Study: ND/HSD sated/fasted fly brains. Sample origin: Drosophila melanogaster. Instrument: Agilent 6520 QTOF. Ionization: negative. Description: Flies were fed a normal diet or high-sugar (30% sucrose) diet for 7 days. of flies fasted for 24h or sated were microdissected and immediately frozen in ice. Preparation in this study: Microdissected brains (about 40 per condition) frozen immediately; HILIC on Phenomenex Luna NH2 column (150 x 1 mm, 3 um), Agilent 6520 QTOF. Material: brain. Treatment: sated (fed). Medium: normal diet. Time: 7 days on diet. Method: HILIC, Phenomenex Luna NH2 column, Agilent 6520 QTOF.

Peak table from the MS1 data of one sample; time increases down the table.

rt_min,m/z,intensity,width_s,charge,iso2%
12.51,340.893,2.3e3,19,-,-
12.51,456.886,2.0e3,10,-,-
12.51,434.762,2.0e3,10,-,-
12.51,380.968,1.9e3,27,-,-
12.51,530.716,1.8e3,6,-,-
12.51,538.800,1.8e3,14,-,-
12.51,356.924,1.6e3,9,-,-
12.51,538.883,1.6e3,15,-,-
12.51,488.717,1.5e3,10,-,-
12.51,364.025,1.4e3,30,-,-
12.51,536.803,1.4e3,4,-,-
12.51,260.890,1.4e3,17,-,-
12.51,422.812,1.3e3,19,-,-
12.51,414.797,1.3e3,8,-,-
12.51,652.632,1.3e3,6,-,-
12.51,540.792,1.2e3,10,-,-
12.51,618.882,1.2e3,11,-,-
12.51,512.848,1.1e3,6,-,-
12.51,472.831,1.1e3,8,-,-
12.51,514.763,1.1e3,10,-,-
12.51,412.880,1.1e3,4,-,-
12.51,436.844,1.1e3,8,-,-
12.51,400.929,9.6e2,6,-,-
12.51,518.760,9.5e2,11,-,-
12.51,342.892,8.7e2,18,-,-
12.53,378.972,3.3e3,22,-,-
12.53,478.933,2.6e3,19,-,-
12.53,274.923,2.5e3,17,-,-
12.53,480.847,2.4e3,9,-,-
12.53,396.933,2.4e3,16,-,-
12.53,562.932,2.1e3,9,-,-
12.53,560.930,1.9e3,20,-,-
12.53,438.922,1.9e3,5,-,-
12.53,472.758,1.6e3,12,-,-
12.53,436.928,1.5e3,9,-,-
12.53,354.924,1.4e3,16,-,-
12.53,536.888,1.4e3,9,-,-
12.53,600.840,1.3e3,9,-,-
12.53,588.677,1.3e3,7,-,-
12.53,201.015,1.3e3,29,-,-
12.53,536.723,1.3e3,10,-,-
12.53,208.977,1.2e3,14,-,-
12.53,454.808,1.2e3,15,-,-
12.53,482.842,1.1e3,9,-,-
12.53,420.815,1.0e3,19,-,-
12.53,458.881,9.7e2,6,-,-
12.53,283.308,9.6e2,20,-,-
12.53,412.804,8.0e2,7,-,-
12.55,298.967,2.7e3,22,-,-
12.55,422.891,2.2e3,20,-,-
12.55,586.888,2.1e3,14,-,-
12.55,586.975,1.9e3,12,-,-
12.55,620.795,1.8e3,11,-,-
12.55,642.823,1.7e3,13,-,-
12.55,544.884,1.6e3,18,-,-
12.55,462.885,1.5e3,25,-,-
12.55,642.925,1.4e3,15,-,-
12.55,218.145,1.2e3,4,-,-
12.55,598.752,1.2e3,7,-,-
12.55,522.839,1.2e3,17,-,-
12.55,496.876,1.1e3,15,-,-
12.55,808.833,9.9e2,6,-,-
12.55,516.763,9.2e2,4,-,-
12.55,298.883,9.0e2,7,-,-
12.56,198.935,3.0e3,23,-,-
12.56,502.895,2.9e3,19,-,-
12.56,584.971,2.8e3,20,-,-
12.56,484.931,2.2e3,7,-,-
12.56,562.843,2.1e3,14,-,-
12.56,666.880,2.0e3,7,-,-
12.56,560.839,1.9e3,9,-,-
12.56,666.965,1.8e3,22,-,-
12.56,518.840,1.6e3,9,-,-
12.56,480.983,1.5e3,23,-,-
12.56,480.767,1.4e3,15,-,-
12.56,576.795,1.3e3,12,-,-
12.56,396.855,1.3e3,17,-,-
12.56,482.759,1.2e3,10,-,-
12.56,567.013,1.2e3,5,-,-
12.56,398.853,1.2e3,6,-,-
12.56,137.076,8.2e2,6,-,-
12.58,608.933,2.9e3,25,-,-
12.58,446.937,2.9e3,23,-,-
12.58,504.891,2.8e3,16,-,-
12.58,338.897,2.4e3,21,-,-
12.58,584.892,2.3e3,7,-,-
12.58,420.896,2.2e3,23,-,-
12.58,248.882,2.0e3,9,-,-
12.58,405.012,2.0e3,27,-,-
12.58,480.927,1.9e3,14,-,-
12.58,644.827,1.8e3,7,-,-
12.58,438.927,1.8e3,11,-,-
12.58,286.953,1.8e3,9,-,-
12.58,520.842,1.6e3,14,-,-
12.58,520.920,1.3e3,9,-,-
12.58,366.934,9.5e2,10,-,-
12.58,528.022,9.4e2,20,-,-
12.58,288.951,8.5e2,8,-,-
12.60,529.015,2.4e3,14,-,-
12.60,462.967,2.1e3,24,-,-
12.60,610.932,2.1e3,8,-,-
12.60,200.932,2.0e3,19,-,-
12.60,460.886,1.7e3,21,-,-
12.60,610.848,1.4e3,8,-,-
12.60,174.973,1.3e3,16,-,-
12.60,171.181,1.1e3,14,-,-
12.60,296.890,1.1e3,21,-,-
12.60,560.767,9.8e2,10,-,-
12.61,478.850,1.9e3,8,-,-
12.61,668.863,1.8e3,4,-,-
12.61,772.925,1.2e3,9,-,-
12.61,578.790,1.1e3,12,-,-
12.61,528.849,1.1e3,9,-,-
12.61,634.890,1.1e3,7,-,-
12.61,724.819,1.1e3,8,-,-
12.61,478.771,9.9e2,5,-,-
12.61,773.005,8.9e2,7,-,-
12.61,414.876,8.7e2,7,-,-
12.63,609.016,3.4e3,29,-,-
12.63,283.018,3.1e3,26,-,-
12.63,504.978,2.8e3,13,-,-
12.63,584.875,2.0e3,16,-,-
12.63,691.010,1.8e3,27,-,-
12.63,304.899,1.6e3,27,-,-
12.63,684.810,1.4e3,13,-,-
12.63,60.050,1.3e3,46,-,-
12.63,398.987,1.1e3,21,-,-
12.65,567.008,1.6e3,18,-,-
12.65,322.929,9.3e2,19,-,-
12.66,460.972,3.0e3,26,-,-
12.66,154.103,2.8e3,19,-,-
12.66,282.936,2.5e3,23,-,-
12.66,402.933,1.8e3,19,-,-
12.66,634.973,1.5e3,12,-,-
12.68,323.011,2.6e3,29,-,-
12.68,566.931,2.5e3,23,-,-
12.68,660.792,1.0e3,6,-,-
12.68,502.812,9.7e2,18,-,-
12.68,380.888,9.3e2,12,-,-
12.70,389.065,1.3e3,5,-,-
12.70,750.869,1.3e3,7,-,-
12.70,604.830,1.2e3,11,-,-
12.70,644.921,1.1e3,5,-,-
12.70,470.896,9.4e2,24,-,-
12.71,484.935,3.0e3,23,-,-
12.71,542.966,1.6e3,17,-,-
12.71,469.985,9.7e2,34,-,-
12.71,620.842,8.2e2,10,-,-
12.73,528.932,2.6e3,17,-,-
12.73,706.015,2.1e3,27,-,-
12.73,608.845,1.8e3,9,-,-
12.73,611.010,1.4e3,15,-,-
12.73,238.928,1.3e3,27,-,-
12.73,180.970,1.1e3,18,-,-
12.73,686.845,9.8e2,12,-,-
12.75,320.932,1.5e3,22,-,-
12.75,592.967,1.2e3,15,-,-
12.75,386.897,1.1e3,27,-,-
12.75,444.853,1.1e3,11,-,-
12.75,306.898,9.6e2,14,-,-
12.76,486.928,2.0e3,30,-,-
12.76,744.811,8.8e2,8,-,-
12.78,143.062,2.6e3,49,-,-
12.78,239.010,1.8e3,28,-,-
12.78,428.971,1.7e3,28,-,-
12.78,487.007,1.6e3,27,-,-
12.78,650.898,1.5e3,15,-,-
12.78,708.860,1.2e3,8,-,-
12.78,772.884,1.1e3,11,-,-
12.78,510.057,9.7e2,14,-,-
12.80,262.975,2.6e3,23,-,-
12.80,672.951,1.9e3,9,-,-
12.80,550.896,1.9e3,14,-,-
12.80,404.929,1.3e3,25,-,-
12.80,320.939,1.1e3,11,-,-
12.80,750.875,9.9e2,9,-,-
12.80,373.051,8.4e2,10,-,-
12.80,176.971,8.3e2,16,-,-
12.81,306.981,3.1e3,42,-,-
12.81,306.069,2.9e3,29,-,-
12.81,470.979,2.6e3,31,-,-
12.81,714.956,2.3e3,23,-,-
12.81,510.971,1.7e3,16,-,-
12.81,626.877,1.4e3,5,-,-
12.81,710.878,1.2e3,7,-,-
12.81,658.887,1.0e3,15,-,-
12.81,674.964,1.0e3,13,-,-
12.81,307.068,9.3e2,23,-,-
12.81,544.960,9.1e2,16,-,-
12.81,788.810,8.8e2,10,-,-
12.81,413.032,8.4e2,10,-,-
12.83,152.980,2.7e3,46,-,-
12.83,328.943,2.0e3,16,-,-
12.83,224.977,1.9e3,39,-,-
12.83,568.923,1.9e3,33,-,-
12.83,708.872,1.4e3,5,-,-
12.83,552.067,1.3e3,40,-,-
12.83,544.882,1.2e3,5,-,-
12.83,264.969,1.1e3,20,-,-
12.85,807.003,2.5e3,50,-,-
